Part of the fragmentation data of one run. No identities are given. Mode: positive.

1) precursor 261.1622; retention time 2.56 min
101.9473 ... 52%;
146.0156 ... 56%;
155.0548 ... 46%;
162.9933 ... 53%;
164.9679 ... 77%;
178.9466 ... 47%;
179.9689 ... 67%;
180.0623 ... 47%;
180.9445 ... 46%;
180.9820 ... 58%;
181.0221 ... 63%;
183.1002 ... 56%;
183.9520 ... 44%;
184.0177 ... 84%;
185.0439 ... 48%;
190.9527 ... 54%;
196.9522 ... 48%;
197.9840 ... 61%;
200.9910 ... 49%;
201.1321 ... 44%;
201.9881 ... 57%;
216.0620 ... 57%;
218.9378 ... 100%;
231.1783 ... 53%;
233.9821 ... 56%;
245.1610 ... 53%;
254.8379 ... 52%;
259.1185 ... 52%

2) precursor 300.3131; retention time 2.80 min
115.9570 ... 76%;
140.1476 ... 81%;
141.1420 ... 65%;
141.9943 ... 71%;
145.0335 ... 83%;
161.9859 ... 67%;
162.9727 ... 97%;
168.0614 ... 68%;
171.1164 ... 90%;
173.0375 ... 78%;
185.1435 ... 71%;
209.1623 ... 100%;
211.0630 ... 64%;
216.0790 ... 65%;
219.9777 ... 64%;
220.9763 ... 65%;
223.9441 ... 86%;
235.1609 ... 68%;
245.2320 ... 97%;
258.2505 ... 78%;
263.7252 ... 75%;
264.2319 ... 75%;
270.0764 ... 73%;
275.2526 ... 81%;
284.0319 ... 73%;
285.2874 ... 78%;
288.7325 ... 78%;
298.1052 ... 79%

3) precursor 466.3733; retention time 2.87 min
101.0048 ... 9%;
102.0694 ... 9%;
105.0683 ... 9%;
143.0861 ... 9%;
147.1242 ... 9%;
184.1238 ... 9%;
197.1261 ... 8%;
226.1376 ... 9%;
227.1411 ... 9%;
229.1577 ... 8%;
241.1574 ... 10%;
245.1931 ... 8%;
255.1736 ... 8%;
257.7706 ... 9%;
306.0307 ... 9%;
319.2346 ... 14%;
325.1123 ... 8%;
326.8726 ... 8%;
337.2521 ... 18%;
338.2545 ... 12%;
384.0272 ... 8%;
412.2819 ... 100%;
413.2880 ... 19%;
429.7320 ... 10%;
430.2954 ... 45%;
431.2946 ... 37%;
432.3122 ... 11%;
464.1949 ... 9%

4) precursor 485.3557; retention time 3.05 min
134.9775 ... 52%;
186.1438 ... 52%;
198.0448 ... 49%;
227.1770 ... 53%;
239.0391 ... 49%;
253.9511 ... 59%;
263.0296 ... 47%;
263.1071 ... 48%;
266.9683 ... 48%;
276.9530 ... 55%;
278.1464 ... 49%;
313.1721 ... 50%;
344.0572 ... 49%;
348.1401 ... 59%;
361.0134 ... 58%;
363.1222 ... 48%;
368.0299 ... 55%;
378.3038 ... 45%;
396.4463 ... 48%;
413.2609 ... 85%;
414.9529 ... 45%;
426.1124 ... 50%;
430.3039 ... 87%;
431.2951 ... 53%;
437.2036 ... 48%;
448.3004 ... 100%;
467.3056 ... 51%;
470.2915 ... 90%

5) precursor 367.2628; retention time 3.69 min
131.9213 ... 15%;
177.0832 ... 14%;
179.9611 ... 15%;
185.1333 ... 15%;
191.0631 ... 15%;
191.1016 ... 14%;
205.1210 ... 24%;
207.0983 ... 74%;
208.0977 ... 39%;
216.1056 ... 17%;
219.0978 ... 18%;
221.1156 ... 24%;
223.1113 ... 16%;
228.9775 ... 15%;
237.1024 ... 28%;
248.1006 ... 16%;
248.1414 ... 18%;
261.1199 ... 17%;
268.2742 ... 15%;
279.1185 ... 19%;
289.1309 ... 14%;
317.2064 ... 16%;
325.2157 ... 14%;
331.1822 ... 22%;
333.2034 ... 100%;
334.2023 ... 17%;
365.1888 ... 20%;
365.3474 ... 30%

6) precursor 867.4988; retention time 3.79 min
437.1887 ... 8%;
453.1663 ... 100%;
454.1686 ... 24%;
455.1655 ... 11%;
456.1698 ... 8%

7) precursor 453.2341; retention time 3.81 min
93.9047 ... 100%;
133.1032 ... 57%;
148.8405 ... 54%;
160.1207 ... 77%;
165.0246 ... 63%;
171.0756 ... 68%;
181.0197 ... 91%;
193.1010 ... 54%;
194.0089 ... 69%;
195.0274 ... 60%;
204.8941 ... 57%;
223.0281 ... 66%;
235.0633 ... 85%;
236.0222 ... 54%;
238.1361 ... 74%;
253.2133 ... 63%;
257.0908 ... 72%;
292.0887 ... 66%;
335.1035 ... 75%;
373.1587 ... 65%;
391.2102 ... 54%;
395.8837 ... 54%;
398.9811 ... 48%;
403.6733 ... 62%;
407.6729 ... 60%;
434.1050 ... 68%

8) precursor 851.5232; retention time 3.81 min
437.1923 ... 100%;
438.1931 ... 26%;
439.1985 ... 11%;
601.0002 ... 3%;
807.9883 ... 5%

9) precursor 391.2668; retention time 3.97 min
135.0409 ... 10%;
135.0871 ... 9%;
147.0714 ... 11%;
151.0347 ... 29%;
152.0401 ... 11%;
175.0712 ... 13%;
182.0573 ... 10%;
191.0659 ... 23%;
193.0849 ... 19%;
195.0359 ... 10%;
202.1691 ... 11%;
203.0641 ... 9%;
222.0843 ... 12%;
233.1209 ... 11%;
245.1149 ... 25%;
285.1081 ... 15%;
287.1249 ... 10%;
287.1635 ... 25%;
291.1584 ... 10%;
303.1185 ... 100%;
304.1208 ... 10%;
305.1290 ... 12%;
322.9843 ... 10%;
331.1960 ... 9%;
338.2070 ... 10%;
347.1387 ... 10%;
347.1758 ... 10%;
357.2040 ... 16%

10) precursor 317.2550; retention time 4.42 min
91.0519 ... 27%;
109.0870 ... 23%;
142.0123 ... 25%;
159.1310 ... 28%;
189.1704 ... 23%;
200.9434 ... 20%;
203.1095 ... 23%;
221.1574 ... 25%;
231.0995 ... 21%;
235.1003 ... 22%;
240.9883 ... 51%;
252.1700 ... 26%;
271.1272 ... 20%;
271.2025 ... 23%;
275.1720 ... 27%;
277.2122 ... 21%;
299.1908 ... 42%;
299.2810 ... 20%;
300.2044 ... 19%;
301.2117 ... 33%;
315.1511 ... 27%;
315.1932 ... 20%;
315.2264 ... 100%

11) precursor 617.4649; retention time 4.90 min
147.0476 ... 12%;
194.7752 ... 11%;
206.1469 ... 11%;
207.0983 ... 73%;
229.0806 ... 16%;
235.1250 ... 9%;
247.1269 ... 10%;
251.0719 ... 11%;
257.1514 ... 10%;
275.2020 ... 11%;
279.1107 ... 12%;
287.1607 ... 23%;
296.1295 ... 11%;
309.2028 ... 63%;
310.2117 ... 15%;
315.1907 ... 27%;
316.1988 ... 14%;
331.1844 ... 14%;
332.1564 ... 10%;
333.2038 ... 100%;
334.2055 ... 14%;
349.1715 ... 20%;
368.1798 ... 10%;
413.1682 ... 10%;
514.2562 ... 10%;
517.3200 ... 18%;
615.3607 ... 10%;
615.4088 ... 10%

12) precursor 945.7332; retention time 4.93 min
211.0640 ... 30%;
229.0737 ... 20%;
241.0788 ... 28%;
247.0853 ... 15%;
251.0898 ... 15%;
252.0913 ... 17%;
269.1080 ... 18%;
291.1277 ... 17%;
307.1547 ... 19%;
309.1365 ... 33%;
325.1670 ... 32%;
331.1568 ... 75%;
343.1752 ... 22%;
349.1673 ... 100%;
350.1806 ... 16%;
351.1759 ... 15%;
367.1814 ... 37%;
385.1858 ... 14%;
395.1658 ... 16%;
479.2645 ... 15%;
503.2646 ... 18%;
543.2956 ... 21%;
599.3618 ... 15%;
618.3721 ... 15%;
624.3646 ... 14%;
635.3867 ... 17%;
639.3884 ... 14%;
641.3681 ... 16%

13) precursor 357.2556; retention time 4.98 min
117.0711 ... 9%;
121.0243 ... 8%;
139.0380 ... 11%;
143.0861 ... 9%;
149.0550 ... 22%;
153.0503 ... 14%;
159.0772 ... 8%;
176.0791 ... 10%;
190.0948 ... 26%;
204.1120 ... 9%;
211.0637 ... 8%;
216.1060 ... 10%;
223.0671 ... 9%;
229.1198 ... 46%;
230.0873 ... 8%;
231.0935 ... 8%;
269.1475 ... 24%;
270.1092 ... 8%;
270.1588 ... 100%;
271.1606 ... 28%;
287.1612 ... 13%;
291.0801 ... 9%;
309.1507 ... 9%;
311.1632 ... 32%;
312.1725 ... 13%;
329.2151 ... 11%;
337.1922 ... 9%;
355.1814 ... 25%

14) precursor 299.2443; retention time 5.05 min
51.0129 ... 35%;
105.0680 ... 35%;
107.0867 ... 34%;
117.0667 ... 64%;
119.0851 ... 37%;
129.0692 ... 35%;
135.0826 ... 34%;
137.0997 ... 34%;
143.0873 ... 56%;
145.0988 ... 60%;
155.0811 ... 49%;
157.0981 ... 100%;
159.1185 ... 71%;
169.1050 ... 52%;
172.1225 ... 33%;
179.1041 ... 56%;
185.1308 ... 43%;
187.1445 ... 94%;
191.1210 ... 34%;
199.1489 ... 34%;
217.1220 ... 48%;
221.1573 ... 33%;
227.0519 ... 35%;
229.1645 ... 35%;
257.2489 ... 48%;
265.1896 ... 39%;
281.1892 ... 76%;
283.2072 ... 42%

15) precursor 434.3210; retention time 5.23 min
197.0502 ... 64%;
219.1350 ... 71%;
224.1292 ... 82%;
235.1337 ... 63%;
250.9359 ... 82%;
257.9852 ... 66%;
259.1018 ... 71%;
261.1010 ... 63%;
271.1335 ... 73%;
288.1712 ... 66%;
291.0833 ... 100%;
311.1653 ... 77%;
320.9137 ... 79%;
324.2408 ... 71%;
331.1563 ... 71%;
333.2162 ... 87%;
345.2360 ... 66%;
346.1720 ... 86%;
349.1898 ... 77%;
355.2339 ... 64%;
357.0964 ... 68%;
369.1380 ... 84%;
371.1094 ... 73%;
373.1662 ... 64%;
375.2144 ... 71%;
387.3555 ... 70%;
392.1400 ... 68%;
395.1481 ... 96%

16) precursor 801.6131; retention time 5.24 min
140.1404 ... 83%;
147.0777 ... 95%;
195.0332 ... 69%;
200.0304 ... 70%;
341.1776 ... 100%;
377.2291 ... 59%;
383.2278 ... 53%;
397.0569 ... 56%;
416.9537 ... 59%;
417.2196 ... 45%;
429.1161 ... 64%;
430.3288 ... 75%;
433.2933 ... 56%;
441.2194 ... 62%;
445.1652 ... 59%;
523.0462 ... 59%;
523.6288 ... 56%;
611.3423 ... 58%;
692.0364 ... 58%;
694.0950 ... 70%;
727.3682 ... 70%;
779.2802 ... 55%

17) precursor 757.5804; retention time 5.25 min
110.0345 ... 89%;
128.9514 ... 69%;
172.0871 ... 85%;
177.0504 ... 60%;
189.0362 ... 65%;
243.0652 ... 60%;
253.0997 ... 68%;
257.1326 ... 63%;
261.0431 ... 71%;
267.0991 ... 73%;
267.1277 ... 65%;
293.1101 ... 66%;
305.1090 ... 63%;
335.2679 ... 77%;
349.1548 ... 74%;
361.1726 ... 60%;
391.2225 ... 66%;
401.2311 ... 100%;
431.0927 ... 66%;
443.0812 ... 76%;
490.9715 ... 74%;
511.0792 ... 61%;
514.6976 ... 71%;
531.6179 ... 74%;
567.1036 ... 66%;
603.5206 ... 89%;
648.2293 ... 73%;
667.8851 ... 82%

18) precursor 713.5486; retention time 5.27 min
149.1905 ... 65%;
187.0907 ... 75%;
243.2856 ... 65%;
243.9409 ... 55%;
252.1036 ... 52%;
310.1730 ... 54%;
324.0224 ... 69%;
329.1789 ... 49%;
342.2039 ... 54%;
351.1208 ... 51%;
355.1853 ... 85%;
361.1739 ... 93%;
361.2256 ... 49%;
371.1671 ... 56%;
377.2253 ... 100%;
379.1852 ... 45%;
381.0920 ... 70%;
382.2660 ... 55%;
403.1983 ... 51%;
407.1835 ... 51%;
410.8655 ... 49%;
415.2491 ... 80%;
417.2236 ... 61%;
456.1347 ... 51%;
567.0943 ... 69%;
651.3184 ... 63%;
697.4017 ... 56%;
711.3799 ... 52%

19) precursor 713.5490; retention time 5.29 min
125.0966 ... 75%;
249.1521 ... 58%;
324.8289 ... 64%;
344.7558 ... 58%;
352.1694 ... 55%;
357.2020 ... 61%;
377.2350 ... 70%;
381.2203 ... 100%;
381.2536 ... 55%;
399.0898 ... 77%;
401.2311 ... 65%;
407.2238 ... 71%;
407.2559 ... 64%;
413.2608 ... 64%;
421.1942 ... 61%;
437.1956 ... 64%;
449.5085 ... 65%;
478.9398 ... 57%;
489.5797 ... 61%;
512.3173 ... 57%;
512.8849 ... 61%;
570.0455 ... 67%;
576.9644 ... 61%;
601.0696 ... 59%;
671.2063 ... 67%;
686.9897 ... 62%;
687.0784 ... 62%;
709.4887 ... 61%

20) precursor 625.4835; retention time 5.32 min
195.1167 ... 76%;
197.1229 ... 65%;
216.0972 ... 62%;
228.1207 ... 60%;
243.1150 ... 65%;
273.1919 ... 65%;
287.0780 ... 71%;
300.9010 ... 74%;
317.1802 ... 74%;
331.1650 ... 74%;
333.1983 ... 76%;
345.2732 ... 69%;
353.1970 ... 81%;
355.1779 ... 91%;
361.2333 ... 65%;
363.1869 ... 76%;
375.1993 ... 67%;
383.2188 ... 74%;
391.2030 ... 69%;
397.3149 ... 67%;
401.4344 ... 76%;
416.0727 ... 100%;
420.8879 ... 74%;
453.2963 ... 72%;
476.1440 ... 72%;
490.4297 ... 81%;
544.0494 ... 67%;
577.1125 ... 65%

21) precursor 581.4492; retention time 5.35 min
168.0963 ... 52%;
207.1022 ... 57%;
239.1757 ... 52%;
242.2814 ... 55%;
259.1214 ... 57%;
273.1625 ... 57%;
277.1794 ... 76%;
289.9206 ... 72%;
391.1405 ... 70%;
435.2636 ... 100%;
494.4526 ... 94%;
509.2419 ... 69%;
533.0970 ... 64%;
534.2370 ... 60%;
559.0403 ... 55%

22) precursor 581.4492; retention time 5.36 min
151.0019 ... 79%;
168.9978 ... 59%;
200.1010 ... 84%;
235.0610 ... 57%;
242.2784 ... 67%;
265.1002 ... 72%;
287.1728 ... 59%;
309.1545 ... 74%;
313.0677 ... 97%;
315.1624 ... 64%;
322.2774 ... 71%;
329.1216 ... 66%;
347.1729 ... 82%;
411.2615 ... 64%;
421.2355 ... 66%;
483.9436 ... 62%;
490.2144 ... 71%;
491.2326 ... 80%;
497.2441 ... 64%;
504.0155 ... 98%;
506.2381 ... 67%;
522.2056 ... 66%;
531.8988 ... 79%;
542.3250 ... 100%;
544.1243 ... 71%;
565.1541 ... 59%;
575.6276 ... 61%;
579.3093 ... 66%

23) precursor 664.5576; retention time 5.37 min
125.0590 ... 54%;
150.0620 ... 57%;
157.9532 ... 52%;
163.1085 ... 52%;
165.0225 ... 52%;
183.0336 ... 56%;
187.1046 ... 54%;
225.0450 ... 63%;
231.0979 ... 100%;
233.0519 ... 59%;
233.1886 ... 54%;
241.0742 ... 50%;
248.1171 ... 56%;
277.1099 ... 56%;
281.1789 ... 51%;
282.1306 ... 54%;
303.0797 ... 54%;
315.1800 ... 56%;
316.1947 ... 61%;
317.1117 ... 51%;
328.0972 ... 55%;
331.1244 ... 63%;
357.2036 ... 82%;
358.2049 ... 60%;
418.0359 ... 61%;
600.9337 ... 57%;
618.8888 ... 54%;
629.4122 ... 66%

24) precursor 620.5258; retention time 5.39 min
121.0682 ... 51%;
135.1174 ... 68%;
139.0732 ... 47%;
157.0990 ... 54%;
170.0703 ... 51%;
177.1115 ... 68%;
197.1454 ... 51%;
205.1253 ... 67%;
223.1296 ... 46%;
233.1954 ... 56%;
242.2813 ... 47%;
276.1136 ... 47%;
278.2183 ... 55%;
288.9218 ... 84%;
301.2256 ... 52%;
303.2285 ... 52%;
308.2139 ... 64%;
311.2078 ... 55%;
335.2172 ... 66%;
402.1724 ... 62%;
478.0260 ... 48%;
491.3028 ... 52%;
499.3490 ... 49%;
531.1231 ... 65%;
590.2842 ... 51%;
603.4056 ... 100%;
604.3996 ... 48%;
605.4337 ... 46%

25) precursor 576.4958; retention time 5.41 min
121.0639 ... 31%;
148.0821 ... 26%;
151.0801 ... 30%;
203.1723 ... 32%;
233.1848 ... 50%;
233.2098 ... 33%;
235.1890 ... 28%;
242.2799 ... 28%;
253.0621 ... 26%;
253.1475 ... 25%;
257.1234 ... 28%;
273.1263 ... 25%;
279.1572 ... 30%;
299.1573 ... 63%;
301.1818 ... 26%;
312.1318 ... 26%;
362.9943 ... 26%;
370.1218 ... 36%;
398.9073 ... 29%;
447.2590 ... 28%;
453.9070 ... 25%;
460.3477 ... 37%;
464.1337 ... 28%;
475.1420 ... 32%;
490.9150 ... 32%;
531.1140 ... 25%;
559.3834 ... 100%;
560.3818 ... 30%

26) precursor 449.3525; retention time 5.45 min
156.0709 ... 60%;
173.0730 ... 58%;
193.0188 ... 74%;
230.0636 ... 85%;
232.9275 ... 80%;
248.7445 ... 66%;
274.9005 ... 86%;
285.9974 ... 71%;
299.1611 ... 55%;
301.1811 ... 66%;
315.1909 ... 79%;
329.1940 ... 62%;
335.2181 ... 71%;
336.6692 ... 82%;
354.1406 ... 65%;
355.1547 ... 74%;
359.2551 ... 57%;
372.1653 ... 79%;
373.1639 ... 100%;
402.1770 ... 60%;
405.2034 ... 75%;
409.0414 ... 80%;
410.1864 ... 68%;
412.1096 ... 62%;
427.2151 ... 72%;
429.2532 ... 82%;
433.8828 ... 57%;
438.1039 ... 58%

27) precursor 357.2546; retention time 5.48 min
89.9712 ... 6%;
102.1237 ... 6%;
121.0246 ... 10%;
129.0681 ... 6%;
143.0894 ... 6%;
152.0430 ... 6%;
157.0893 ... 7%;
165.0522 ... 6%;
189.0969 ... 7%;
190.0585 ... 6%;
191.0682 ... 100%;
192.0723 ... 19%;
217.1314 ... 6%;
220.9360 ... 8%;
231.1004 ... 6%;
231.1333 ... 6%;
260.1638 ... 6%;
270.1687 ... 6%;
271.1303 ... 6%;
279.2341 ... 6%;
292.8691 ... 6%;
299.1603 ... 7%;
311.1557 ... 9%;
312.1674 ... 6%;
316.6941 ... 7%;
339.1727 ... 13%;
342.2268 ... 7%;
355.1716 ... 8%

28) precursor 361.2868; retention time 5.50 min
93.0681 ... 46%;
111.0808 ... 35%;
143.0695 ... 27%;
147.1127 ... 32%;
158.9618 ... 30%;
165.0737 ... 32%;
173.0964 ... 31%;
189.1296 ... 46%;
194.0455 ... 48%;
197.1316 ... 52%;
214.1247 ... 29%;
221.8654 ... 35%;
222.0670 ... 29%;
222.1471 ... 41%;
231.1300 ... 34%;
231.1573 ... 30%;
237.1369 ... 33%;
247.0932 ... 31%;
264.1421 ... 47%;
275.9088 ... 32%;
297.1784 ... 36%;
299.8151 ... 34%;
320.9072 ... 36%;
321.0213 ... 33%;
325.0983 ... 31%;
332.1136 ... 30%;
346.1541 ... 29%;
359.2199 ... 100%

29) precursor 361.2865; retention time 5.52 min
137.0556 ... 23%;
147.0777 ... 24%;
149.0570 ... 24%;
156.0881 ... 22%;
160.1186 ... 21%;
163.0881 ... 31%;
181.1165 ... 21%;
192.1046 ... 23%;
199.1059 ... 24%;
219.1205 ... 34%;
223.1118 ... 29%;
229.0775 ... 22%;
238.0415 ... 32%;
239.1110 ... 29%;
247.1776 ... 22%;
253.1570 ... 26%;
253.1905 ... 31%;
273.1830 ... 25%;
283.1038 ... 28%;
296.1330 ... 25%;
299.1986 ... 25%;
317.2143 ... 23%;
318.0193 ... 28%;
342.1122 ... 25%;
342.1747 ... 33%;
344.2353 ... 24%;
346.1354 ... 24%;
359.2186 ... 100%

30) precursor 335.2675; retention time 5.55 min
108.0504 ... 7%;
133.0300 ... 7%;
133.0621 ... 7%;
135.0783 ... 47%;
149.1298 ... 7%;
151.0629 ... 8%;
158.9449 ... 8%;
165.0505 ... 9%;
171.1067 ... 7%;
176.9367 ... 8%;
178.0952 ... 7%;
186.1340 ... 7%;
205.1192 ... 7%;
206.1279 ... 100%;
207.1023 ... 12%;
207.1309 ... 12%;
230.1779 ... 10%;
235.1675 ... 8%;
238.1181 ... 7%;
247.1345 ... 9%;
248.1387 ... 9%;
257.1934 ... 7%;
259.2013 ... 7%;
264.2001 ... 7%;
276.9672 ... 7%;
310.1731 ... 8%;
333.0639 ... 9%;
333.2054 ... 14%

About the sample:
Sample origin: Cyanobacteria
MS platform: maXis
Preparation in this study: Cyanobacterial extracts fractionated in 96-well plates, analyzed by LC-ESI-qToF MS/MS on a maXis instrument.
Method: LC-ESI-qToF MS/MS, maXis
Data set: Cyanobacteria
MassIVE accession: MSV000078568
